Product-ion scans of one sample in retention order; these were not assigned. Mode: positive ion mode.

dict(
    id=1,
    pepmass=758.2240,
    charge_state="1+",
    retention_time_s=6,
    peak_list={299.062: 100, 91.058: 73, 73.048: 41, 167.055: 37, 359.030: 33, 503.108: 27, 225.043: 26, 149.045: 21, 239.095: 19, 281.053: 17, 344.978: 17, 429.089: 16, 300.062: 15, 285.012: 9}
)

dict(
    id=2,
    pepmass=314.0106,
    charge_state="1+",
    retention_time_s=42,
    peak_list={80.949: 100, 314.011: 64, 296.000: 60, 136.965: 57, 82.946: 39, 182.025: 18, 135.981: 15, 62.983: 11, 164.930: 9, 96.923: 9, 204.991: 8, 198.863: 6, 104.009: 6, 196.865: 6}
)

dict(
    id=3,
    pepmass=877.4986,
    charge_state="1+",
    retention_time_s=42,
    peak_list={877.499: 100, 80.949: 28, 82.946: 5, 196.865: 5, 164.931: 4, 206.876: 3, 322.794: 3, 198.863: 2, 96.923: 2, 324.792: 2, 208.873: 1, 256.821: 1, 254.825: 1, 138.907: 1}
)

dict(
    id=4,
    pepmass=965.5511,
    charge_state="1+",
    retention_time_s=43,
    peak_list={965.552: 100, 80.949: 11, 96.922: 5, 164.930: 5, 82.946: 3, 98.920: 2, 224.846: 2, 244.871: 1, 291.047: 1, 246.869: 1, 280.847: 1, 206.876: 1, 216.928: 1, 567.315: 1}
)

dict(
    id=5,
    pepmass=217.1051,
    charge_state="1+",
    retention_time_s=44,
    peak_list={217.105: 100, 59.061: 17, 80.949: 13, 90.977: 3}
)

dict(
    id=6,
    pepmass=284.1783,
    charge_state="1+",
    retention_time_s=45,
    peak_list={284.179: 100, 80.949: 66, 115.022: 18, 243.111: 17, 90.977: 8, 96.923: 6, 98.920: 5, 164.931: 5, 158.965: 4, 87.027: 3, 160.043: 3, 223.106: 3, 143.017: 2, 266.052: 2}
)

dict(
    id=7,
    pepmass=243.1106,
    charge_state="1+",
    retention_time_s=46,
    peak_list={203.008: 100, 243.110: 58, 80.950: 12, 59.062: 10, 186.074: 5, 187.124: 4, 59.059: 3, 113.098: 3, 228.087: 2}
)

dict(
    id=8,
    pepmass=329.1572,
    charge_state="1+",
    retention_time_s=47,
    peak_list={147.053: 100, 288.981: 37, 162.077: 14, 329.157: 3, 164.930: 2}
)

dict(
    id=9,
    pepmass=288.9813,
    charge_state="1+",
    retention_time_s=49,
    peak_list={147.053: 100, 80.949: 18, 288.982: 14, 162.077: 11, 148.057: 5, 206.876: 2}
)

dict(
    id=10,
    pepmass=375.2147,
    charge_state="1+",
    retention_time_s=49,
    peak_list={375.214: 100, 80.949: 25, 82.946: 10, 186.073: 5, 59.061: 5, 187.069: 4, 191.041: 3, 206.894: 2, 127.016: 2, 60.056: 1, 148.998: 1, 121.065: 1, 90.977: 1, 208.891: 1}
)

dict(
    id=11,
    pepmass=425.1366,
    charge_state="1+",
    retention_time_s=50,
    peak_list={425.141: 100, 88.113: 1, 80.949: 1, 365.191: 1}
)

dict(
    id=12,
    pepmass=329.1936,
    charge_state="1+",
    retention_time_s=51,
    peak_list={147.053: 100, 288.981: 50, 162.077: 18, 329.194: 5, 164.930: 3, 255.120: 2}
)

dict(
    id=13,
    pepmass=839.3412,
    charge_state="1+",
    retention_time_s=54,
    peak_list={453.168: 100, 425.137: 65, 454.171: 10, 437.195: 8, 426.139: 5}
)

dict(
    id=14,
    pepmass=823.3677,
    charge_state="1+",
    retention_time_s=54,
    peak_list={437.194: 100, 409.163: 39, 438.198: 10, 410.167: 4}
)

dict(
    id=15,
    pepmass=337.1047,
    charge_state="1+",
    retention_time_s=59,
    peak_list={337.105: 100, 319.238: 5, 103.076: 4, 133.065: 4, 89.060: 2, 59.061: 2, 81.071: 2, 180.228: 2, 91.061: 2, 257.308: 2, 62.963: 2, 210.954: 2}
)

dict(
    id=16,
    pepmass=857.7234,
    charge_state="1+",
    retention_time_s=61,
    peak_list={318.301: 100, 256.264: 24, 274.275: 10, 319.304: 8, 88.076: 7, 102.092: 4, 300.290: 2}
)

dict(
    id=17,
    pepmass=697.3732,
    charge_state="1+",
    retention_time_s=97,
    peak_list={59.061: 100, 697.374: 16, 639.324: 2}
)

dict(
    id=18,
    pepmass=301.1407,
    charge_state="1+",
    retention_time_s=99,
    peak_list={301.142: 100, 106.066: 12, 89.061: 4, 109.102: 3, 147.862: 2}
)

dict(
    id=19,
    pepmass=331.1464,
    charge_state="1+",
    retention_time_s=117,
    peak_list={235.149: 100, 220.125: 97, 331.147: 37, 236.153: 17, 251.144: 9, 223.148: 8, 221.129: 7, 236.119: 5, 119.086: 4, 147.081: 4, 225.067: 4, 205.103: 3, 308.942: 3, 234.143: 3}
)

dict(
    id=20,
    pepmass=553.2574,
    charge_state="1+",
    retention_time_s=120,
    peak_list={553.257: 100, 88.113: 34, 419.186: 7, 89.116: 2, 543.046: 1, 313.956: 1, 496.865: 1, 59.061: 1, 127.866: 1}
)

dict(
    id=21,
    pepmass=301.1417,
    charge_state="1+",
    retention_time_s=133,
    peak_list={301.142: 100, 106.066: 7, 62.061: 2, 108.056: 2, 59.061: 1}
)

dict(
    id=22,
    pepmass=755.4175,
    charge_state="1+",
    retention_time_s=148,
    peak_list={59.061: 100, 755.417: 15, 88.113: 13}
)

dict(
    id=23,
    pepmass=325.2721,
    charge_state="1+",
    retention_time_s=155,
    peak_list={325.272: 100, 149.024: 19, 92.082: 3, 150.027: 3, 103.076: 2, 65.902: 2, 56.891: 2, 90.909: 2, 71.017: 2}
)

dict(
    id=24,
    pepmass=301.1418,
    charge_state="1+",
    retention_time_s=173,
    peak_list={301.145: 100, 106.066: 57, 59.061: 30, 107.069: 10, 92.090: 9, 75.924: 8, 58.059: 6}
)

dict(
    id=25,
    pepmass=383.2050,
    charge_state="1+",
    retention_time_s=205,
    peak_list={383.205: 100, 59.061: 36, 103.076: 28, 340.371: 8, 137.968: 8, 248.102: 7}
)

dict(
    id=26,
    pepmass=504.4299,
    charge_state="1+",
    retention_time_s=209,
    peak_list={59.061: 100, 428.366: 86, 165.092: 44, 164.083: 25, 429.370: 13, 446.376: 6, 102.128: 5, 205.122: 4, 136.089: 3, 179.976: 3}
)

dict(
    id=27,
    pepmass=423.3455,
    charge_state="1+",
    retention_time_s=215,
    peak_list={88.113: 100, 423.346: 96, 59.061: 4, 76.042: 3, 66.042: 2}
)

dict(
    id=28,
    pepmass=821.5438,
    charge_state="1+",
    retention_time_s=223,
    peak_list={219.175: 100, 350.172: 63, 57.071: 44, 568.339: 18, 203.143: 7, 220.178: 6, 266.113: 6, 137.097: 5, 163.112: 3, 351.173: 2}
)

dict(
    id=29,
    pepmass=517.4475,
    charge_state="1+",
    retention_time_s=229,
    peak_list={517.448: 100, 251.198: 55, 405.323: 27, 363.323: 25, 140.107: 15, 333.276: 4, 277.214: 4, 445.403: 4, 251.173: 3, 209.151: 3, 406.324: 3, 98.097: 2, 59.061: 2, 207.136: 2}
)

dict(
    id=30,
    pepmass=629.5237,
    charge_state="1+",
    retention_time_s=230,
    peak_list={629.523: 100, 431.338: 33, 140.107: 33, 517.401: 22, 363.275: 17, 209.151: 16, 475.400: 15, 98.097: 11, 388.282: 11, 277.214: 11, 543.465: 7, 321.277: 7, 291.230: 5, 92.084: 3}
)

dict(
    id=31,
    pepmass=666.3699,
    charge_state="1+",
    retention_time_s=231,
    peak_list={621.312: 100, 223.048: 32, 622.315: 19, 509.187: 18, 279.115: 14, 433.155: 13, 147.114: 13, 453.124: 10, 666.370: 10, 565.249: 9, 57.072: 8, 271.206: 7, 244.998: 7, 215.139: 6}
)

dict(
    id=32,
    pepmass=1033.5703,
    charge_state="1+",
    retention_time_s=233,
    peak_list={643.294: 100, 413.267: 88, 644.295: 28, 92.084: 9, 301.141: 8, 414.269: 8, 235.046: 6, 630.180: 5, 289.961: 5, 79.083: 4}
)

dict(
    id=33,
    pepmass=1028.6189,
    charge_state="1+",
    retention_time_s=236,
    peak_list={621.311: 100, 223.052: 49, 509.186: 38, 453.123: 23, 279.116: 22, 565.249: 17, 622.316: 16, 271.207: 15, 149.024: 13, 215.144: 11, 335.177: 10, 241.062: 8, 92.091: 4, 159.081: 4}
)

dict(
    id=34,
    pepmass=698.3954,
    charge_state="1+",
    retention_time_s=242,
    peak_list={653.338: 100, 83.050: 77, 117.011: 47, 189.032: 34, 447.170: 33, 654.346: 18, 241.063: 17, 391.108: 15, 245.094: 13, 353.187: 12, 165.032: 10, 147.081: 9, 383.197: 8, 57.071: 5}
)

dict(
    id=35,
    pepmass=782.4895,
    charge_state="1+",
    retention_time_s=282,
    peak_list={219.175: 100, 102.128: 100, 260.165: 40, 217.159: 18, 346.177: 17, 203.143: 13, 564.344: 8, 220.178: 8, 303.171: 8, 184.074: 4, 60.082: 3, 161.096: 3, 57.071: 3, 261.168: 2}
)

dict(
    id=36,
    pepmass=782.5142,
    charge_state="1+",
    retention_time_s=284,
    peak_list={219.175: 100, 260.165: 41, 346.177: 18, 217.159: 16, 102.128: 14, 203.144: 10, 303.171: 8, 564.344: 8, 220.178: 7, 782.506: 7, 261.169: 5, 161.097: 5, 57.071: 2}
)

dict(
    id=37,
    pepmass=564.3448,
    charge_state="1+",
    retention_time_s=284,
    peak_list={219.175: 100, 260.165: 43, 346.177: 25, 442.953: 6, 554.881: 6, 105.886: 5, 67.886: 5, 87.901: 5, 55.938: 4}
)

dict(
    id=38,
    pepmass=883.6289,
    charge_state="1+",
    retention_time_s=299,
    peak_list={413.267: 100, 493.351: 79, 327.253: 18, 414.268: 11, 301.143: 9, 349.236: 8, 494.354: 8, 127.112: 6, 758.341: 2}
)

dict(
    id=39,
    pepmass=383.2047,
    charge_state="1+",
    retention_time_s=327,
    peak_list={383.204: 100, 59.061: 19, 103.076: 11, 223.942: 5, 291.316: 5}
)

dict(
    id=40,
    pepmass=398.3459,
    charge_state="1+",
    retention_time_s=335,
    peak_list={398.346: 100, 382.314: 19, 59.061: 16, 95.017: 5, 185.154: 5, 100.059: 4, 75.892: 3, 51.974: 3, 67.039: 3}
)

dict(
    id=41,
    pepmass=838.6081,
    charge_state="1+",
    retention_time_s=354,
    peak_list={184.074: 100, 86.097: 18, 780.555: 14, 125.000: 8, 456.879: 3, 136.172: 2, 462.851: 2}
)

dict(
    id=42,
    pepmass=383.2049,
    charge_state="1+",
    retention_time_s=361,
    peak_list={383.204: 100, 59.061: 22, 103.076: 14, 349.370: 7, 113.905: 5, 92.084: 5, 95.001: 5}
)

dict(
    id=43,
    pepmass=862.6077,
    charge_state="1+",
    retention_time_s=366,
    peak_list={184.074: 100, 86.097: 18, 804.549: 17, 92.091: 8, 125.000: 4, 276.978: 3, 226.892: 3, 700.810: 3, 60.082: 3, 293.693: 3, 535.897: 3, 151.147: 2, 101.978: 2}
)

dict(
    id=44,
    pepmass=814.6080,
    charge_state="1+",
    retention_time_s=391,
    peak_list={184.074: 100, 86.097: 18, 756.555: 13, 125.000: 10, 60.082: 3, 757.563: 2}
)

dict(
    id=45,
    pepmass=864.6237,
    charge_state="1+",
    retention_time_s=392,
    peak_list={184.074: 100, 86.097: 17, 806.568: 15, 125.000: 10, 807.576: 5, 60.082: 2}
)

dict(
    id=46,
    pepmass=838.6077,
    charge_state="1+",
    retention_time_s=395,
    peak_list={184.074: 100, 86.097: 19, 780.557: 14, 125.000: 11, 60.082: 2}
)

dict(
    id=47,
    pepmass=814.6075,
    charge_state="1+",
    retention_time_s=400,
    peak_list={184.074: 100, 86.097: 16, 756.554: 14, 125.000: 10, 60.082: 4, 757.555: 3, 185.077: 2}
)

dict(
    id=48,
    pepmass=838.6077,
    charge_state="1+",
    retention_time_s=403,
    peak_list={184.074: 100, 86.097: 15, 780.548: 11, 125.000: 10, 193.085: 3, 500.675: 3, 207.027: 3, 98.078: 2}
)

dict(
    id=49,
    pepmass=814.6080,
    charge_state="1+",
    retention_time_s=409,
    peak_list={184.074: 100, 86.097: 18, 756.555: 13, 125.000: 9, 60.082: 3, 185.078: 3}
)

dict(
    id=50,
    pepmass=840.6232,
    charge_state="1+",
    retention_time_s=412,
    peak_list={184.074: 100, 86.097: 17, 782.571: 14, 125.000: 8, 783.573: 4, 60.082: 3, 185.077: 2}
)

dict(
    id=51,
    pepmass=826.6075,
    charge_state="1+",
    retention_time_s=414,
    peak_list={184.074: 100, 86.097: 15, 768.557: 10, 125.000: 7, 769.560: 3}
)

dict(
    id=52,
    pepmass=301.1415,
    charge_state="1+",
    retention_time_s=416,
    peak_list={301.142: 100, 106.066: 2, 164.074: 2, 225.128: 2, 82.084: 2, 102.962: 2}
)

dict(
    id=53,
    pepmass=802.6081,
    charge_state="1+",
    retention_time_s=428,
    peak_list={184.074: 100, 86.097: 17, 744.553: 14, 125.000: 11, 745.559: 4, 60.082: 3}
)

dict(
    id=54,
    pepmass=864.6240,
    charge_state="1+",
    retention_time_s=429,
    peak_list={184.074: 100, 86.097: 18, 806.570: 15, 125.000: 10, 807.576: 4, 60.082: 3, 185.077: 3}
)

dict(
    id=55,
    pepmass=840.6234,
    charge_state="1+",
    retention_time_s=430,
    peak_list={184.074: 100, 86.097: 16, 782.572: 14, 125.000: 8, 60.082: 3}
)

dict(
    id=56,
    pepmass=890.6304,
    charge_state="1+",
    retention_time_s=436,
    peak_list={184.074: 100, 86.097: 24, 832.587: 17, 125.001: 10, 833.585: 3}
)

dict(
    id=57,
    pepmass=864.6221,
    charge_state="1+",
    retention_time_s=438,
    peak_list={184.074: 100, 86.097: 17, 806.571: 14, 125.000: 10, 60.082: 3, 807.575: 3}
)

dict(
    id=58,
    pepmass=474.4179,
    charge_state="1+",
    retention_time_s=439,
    peak_list={59.061: 100, 416.366: 23, 151.076: 16, 150.067: 6, 191.107: 5}
)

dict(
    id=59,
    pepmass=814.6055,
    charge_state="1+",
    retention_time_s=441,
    peak_list={184.074: 100, 86.097: 22, 756.562: 13, 125.000: 11, 757.560: 3, 60.082: 3, 185.076: 2, 768.327: 2}
)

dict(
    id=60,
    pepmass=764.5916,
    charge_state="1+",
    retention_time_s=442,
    peak_list={184.074: 100, 86.097: 16, 185.077: 13, 125.000: 9, 706.537: 8, 186.078: 4, 60.082: 4, 705.583: 3}
)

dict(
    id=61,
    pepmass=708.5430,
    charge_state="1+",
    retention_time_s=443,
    peak_list={184.074: 100, 185.077: 24, 86.097: 21, 186.078: 15, 125.000: 12, 87.100: 5, 60.082: 5, 708.546: 4, 187.082: 3}
)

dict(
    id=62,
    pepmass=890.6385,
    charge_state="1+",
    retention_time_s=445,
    peak_list={184.074: 100, 86.097: 18, 832.586: 16, 125.000: 10, 833.588: 4, 185.077: 2}
)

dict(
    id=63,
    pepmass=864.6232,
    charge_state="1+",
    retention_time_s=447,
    peak_list={184.074: 100, 86.097: 18, 806.570: 15, 264.269: 13, 265.272: 11, 125.000: 10, 521.514: 5, 807.572: 4, 60.082: 3, 520.510: 2}
)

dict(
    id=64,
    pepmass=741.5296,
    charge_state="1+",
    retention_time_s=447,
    peak_list={184.074: 100, 86.097: 71, 741.533: 57, 682.455: 39, 162.956: 33, 558.470: 8, 91.911: 6, 156.120: 5, 59.087: 4}
)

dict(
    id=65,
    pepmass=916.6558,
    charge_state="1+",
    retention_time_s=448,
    peak_list={184.074: 100, 858.604: 16, 86.097: 16, 125.000: 4, 859.621: 4, 744.837: 4, 892.787: 3, 91.894: 3, 231.256: 3, 279.992: 3, 104.107: 3}
)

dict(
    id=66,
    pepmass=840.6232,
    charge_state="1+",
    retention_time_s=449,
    peak_list={184.074: 100, 86.097: 18, 782.571: 15, 125.000: 10, 783.576: 4, 185.078: 3, 60.082: 3}
)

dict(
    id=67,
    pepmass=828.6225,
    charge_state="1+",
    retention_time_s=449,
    peak_list={184.074: 100, 86.097: 16, 770.575: 12, 125.000: 10, 146.982: 3, 551.503: 2}
)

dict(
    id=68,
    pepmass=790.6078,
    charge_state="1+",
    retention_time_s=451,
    peak_list={184.074: 100, 86.097: 17, 732.556: 16, 125.000: 9, 185.077: 3, 60.082: 3, 733.558: 2}
)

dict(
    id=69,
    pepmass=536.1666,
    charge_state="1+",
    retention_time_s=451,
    peak_list={299.062: 100, 167.056: 43, 91.058: 24, 344.978: 22, 149.045: 16, 503.110: 15, 283.030: 13, 281.052: 13, 300.062: 12, 73.048: 10, 415.038: 7, 92.090: 5, 536.167: 4, 359.030: 4}
)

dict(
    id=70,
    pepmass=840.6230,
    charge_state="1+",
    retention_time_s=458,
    peak_list={184.074: 100, 86.097: 17, 782.571: 14, 125.000: 10, 783.575: 4, 60.082: 3, 185.077: 3}
)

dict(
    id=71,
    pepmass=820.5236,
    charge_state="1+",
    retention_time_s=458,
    peak_list={184.074: 100, 86.097: 34, 820.532: 14, 162.956: 12, 761.449: 11, 125.000: 9, 370.126: 3, 587.847: 3, 71.074: 3, 216.880: 3}
)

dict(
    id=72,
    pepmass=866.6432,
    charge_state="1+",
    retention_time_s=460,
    peak_list={184.074: 100, 86.097: 20, 808.584: 17, 125.000: 10, 60.082: 2}
)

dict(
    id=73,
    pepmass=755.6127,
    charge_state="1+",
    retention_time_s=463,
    peak_list={184.074: 100, 86.097: 15, 125.000: 11, 60.082: 4}
)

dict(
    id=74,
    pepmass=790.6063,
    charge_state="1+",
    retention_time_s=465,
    peak_list={184.074: 100, 649.520: 18, 86.097: 15, 732.556: 12, 125.000: 10, 67.055: 4, 95.086: 4, 650.522: 4, 81.071: 3, 60.082: 2, 121.101: 2, 69.071: 2, 93.071: 2}
)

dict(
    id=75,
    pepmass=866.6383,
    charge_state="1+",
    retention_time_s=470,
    peak_list={184.074: 100, 86.097: 17, 808.587: 15, 125.000: 9, 809.589: 4, 60.082: 3, 185.078: 2}
)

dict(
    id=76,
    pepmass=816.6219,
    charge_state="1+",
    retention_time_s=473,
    peak_list={184.074: 100, 86.097: 19, 758.571: 15, 125.000: 9, 60.082: 3, 759.574: 3, 185.077: 2}
)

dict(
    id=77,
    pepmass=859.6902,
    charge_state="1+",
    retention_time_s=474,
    peak_list={184.074: 100, 86.097: 19, 758.572: 14, 125.000: 8, 60.082: 3, 759.574: 3, 185.077: 2}
)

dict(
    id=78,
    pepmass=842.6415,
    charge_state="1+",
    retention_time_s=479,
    peak_list={184.074: 100, 86.097: 16, 784.587: 14, 125.000: 8, 785.584: 4, 185.077: 3, 60.082: 3}
)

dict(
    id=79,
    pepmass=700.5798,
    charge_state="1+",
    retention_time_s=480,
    peak_list={264.269: 100, 520.511: 18, 682.565: 13, 82.066: 9, 282.279: 9, 265.272: 7, 252.269: 7, 502.497: 6, 683.571: 2}
)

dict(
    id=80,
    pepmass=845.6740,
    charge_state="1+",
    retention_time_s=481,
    peak_list={184.074: 100, 86.097: 16, 758.571: 15, 125.000: 9, 185.077: 6, 759.572: 3, 60.082: 3, 786.596: 2}
)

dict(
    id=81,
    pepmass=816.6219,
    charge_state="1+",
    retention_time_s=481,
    peak_list={184.074: 100, 86.097: 17, 758.571: 14, 125.000: 9, 60.082: 3, 759.574: 2}
)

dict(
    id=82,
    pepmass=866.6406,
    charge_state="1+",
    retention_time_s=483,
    peak_list={184.074: 100, 86.097: 16, 808.585: 14, 125.000: 8, 81.071: 4, 605.539: 3, 809.587: 2}
)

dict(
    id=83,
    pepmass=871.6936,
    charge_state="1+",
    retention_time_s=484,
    peak_list={184.074: 100, 86.097: 19, 784.590: 17, 125.000: 9, 785.588: 4, 185.077: 2}
)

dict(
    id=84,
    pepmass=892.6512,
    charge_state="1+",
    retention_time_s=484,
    peak_list={184.074: 100, 86.097: 18, 834.600: 16, 125.000: 10, 835.603: 5, 185.078: 4}
)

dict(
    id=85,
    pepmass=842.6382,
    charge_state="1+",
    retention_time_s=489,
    peak_list={184.074: 100, 86.097: 17, 784.587: 13, 125.000: 9, 60.082: 3, 785.590: 3, 185.077: 2}
)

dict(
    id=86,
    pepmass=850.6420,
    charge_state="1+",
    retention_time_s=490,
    peak_list={184.074: 100, 86.097: 18, 792.591: 15, 125.000: 9, 60.082: 4, 793.592: 3}
)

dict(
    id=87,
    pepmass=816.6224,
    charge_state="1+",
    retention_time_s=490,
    peak_list={184.074: 100, 86.097: 17, 758.571: 16, 125.000: 10, 60.082: 3, 759.573: 3}
)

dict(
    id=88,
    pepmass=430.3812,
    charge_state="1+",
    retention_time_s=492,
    peak_list={165.091: 100, 430.381: 65, 164.083: 36, 205.123: 13, 356.265: 10, 166.095: 8, 252.964: 8, 267.908: 8, 368.046: 8, 127.009: 6, 70.036: 6, 58.086: 6, 52.902: 5}
)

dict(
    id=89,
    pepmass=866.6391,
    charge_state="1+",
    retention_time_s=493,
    peak_list={184.074: 100, 86.097: 17, 808.586: 13, 125.000: 9, 809.586: 4, 60.082: 3, 185.078: 2}
)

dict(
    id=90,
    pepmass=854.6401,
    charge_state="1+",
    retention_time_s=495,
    peak_list={184.074: 100, 86.097: 17, 796.579: 17, 125.000: 8, 60.082: 3}
)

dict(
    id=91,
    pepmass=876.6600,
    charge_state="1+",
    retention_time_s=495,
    peak_list={184.074: 100, 818.610: 17, 86.097: 16, 125.001: 8, 819.604: 3}
)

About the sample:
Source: Homo sapiens
Study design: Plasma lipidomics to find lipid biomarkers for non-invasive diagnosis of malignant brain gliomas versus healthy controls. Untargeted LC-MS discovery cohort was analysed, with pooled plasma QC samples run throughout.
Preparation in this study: Plasma lipids extracted with chloroform/methanol (2:1); Ultimate 3000 LC with X-select CSH C18 column, Q-Exactive in data-dependent mode, ESI+ and ESI-; pooled plasma QC.
Run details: material: plasma; method: positive mode (ESI+); extract: chloroform/methanol (2:1)
Dataset: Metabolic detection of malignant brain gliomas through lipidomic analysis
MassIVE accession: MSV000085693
